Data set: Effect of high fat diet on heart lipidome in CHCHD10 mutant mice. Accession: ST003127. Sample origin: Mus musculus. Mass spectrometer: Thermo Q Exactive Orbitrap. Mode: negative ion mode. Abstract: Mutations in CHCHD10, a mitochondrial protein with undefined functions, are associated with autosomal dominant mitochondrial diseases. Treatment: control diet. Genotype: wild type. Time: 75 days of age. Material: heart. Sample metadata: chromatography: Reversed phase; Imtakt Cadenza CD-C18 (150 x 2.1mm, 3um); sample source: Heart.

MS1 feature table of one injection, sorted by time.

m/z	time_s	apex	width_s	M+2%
772.180	110	9.3e4	6	-
297.153	110	9.1e4	12	-
354.062	110	8.8e4	4	-
230.151	110	7.9e4	5	-
558.065	110	7.8e4	5	-
369.043	110	7.5e4	5	-
290.173	110	7.5e4	5	-
428.027	110	7.4e4	7	-
662.158	110	7.3e4	6	-
272.054	110	7.2e4	5	-
448.966	110	6.1e4	5	-
231.088	110	5.6e4	44	-
782.135	110	4.7e4	5	-
324.094	112	5.4e5	5	-
259.023	112	4.4e5	15	-
577.059	112	4.1e5	4	-
298.070	112	3.4e5	12	-
323.029	112	3.2e5	7	-
732.055	112	2.9e5	5	-
302.056	112	2.8e5	5	-
325.108	112	2.8e5	7	-
300.040	112	2.7e5	6	-
253.050	112	1.9e5	5	-
289.033	112	1.7e5	8	-
308.099	112	1.6e5	6	-
611.143	112	1.4e5	8	-
322.045	112	1.1e5	6	-
582.192	112	1.0e5	5	-
300.049	112	1.0e5	7	-
233.155	112	8.4e4	102	-
665.215	112	7.9e4	6	-
678.358	112	7.2e4	7	-
599.041	112	6.5e4	6	-
448.113	112	5.8e4	5	-
827.270	112	5.4e4	6	-
229.012	113	5.7e5	17	-
225.100	113	4.8e5	6	-
331.050	113	2.2e5	9	-
254.034	113	1.4e5	7	-
243.027	113	1.3e5	10	-
549.168	113	1.2e5	5	-
307.081	113	1.1e5	14	-
482.031	113	9.9e4	5	-
239.115	113	9.5e4	8	-
274.178	113	7.7e4	7	-
452.984	114	3.9e5	6	-
624.052	114	2.5e5	9	-
498.005	114	2.4e5	6	-
383.115	114	2.2e5	8	-
302.101	114	2.0e5	5	-
437.010	114	1.4e5	8	-
357.998	114	1.3e5	9	-
368.038	114	7.6e4	4	-
340.989	114	7.4e4	7	-
274.057	114	7.2e4	5	-
692.039	114	6.5e4	4	-
436.026	114	5.0e4	5	-
404.015	115	3.1e5	5	-
280.909	115	2.6e5	5	-
343.125	115	2.4e5	6	-
468.958	115	2.2e5	6	-
344.033	115	2.1e5	6	-
206.103	115	1.8e5	10	-
373.972	115	1.8e5	7	-
203.021	115	1.5e5	5	-
421.986	115	1.5e5	5	-
296.883	115	1.4e5	5	-
217.035	115	1.4e5	6	-
328.059	115	1.4e5	5	-
364.870	115	1.4e5	5	-
413.084	115	1.4e5	7	-
387.115	115	1.2e5	8	-
244.046	115	9.5e4	6	-
341.109	115	8.4e4	9	-
404.999	115	7.7e4	4	-
248.961	115	7.6e4	8	-
298.114	116	4.6e5	6	-
229.023	116	4.6e5	10	-
419.989	116	4.1e5	6	-
265.048	116	3.8e5	3	-
313.114	116	3.7e5	3	-
377.086	116	3.6e5	6	-
218.995	116	2.4e5	6	-
349.889	116	2.3e5	5	-
251.989	116	2.1e5	7	-
341.085	116	2.1e5	6	-
443.880	116	2.0e5	5	-
203.995	116	1.9e5	6	-
343.944	116	1.9e5	7	-
433.850	116	1.5e5	5	-
365.973	116	1.4e5	6	-
241.961	116	1.4e5	6	-
427.905	116	1.3e5	7	-
365.863	116	1.2e5	5	-
316.983	116	1.2e5	6	-
214.034	116	1.1e5	8	-
219.979	116	1.0e5	6	-
352.053	116	9.9e4	6	-
381.965	116	9.4e4	7	-
337.054	116	9.3e4	8	-
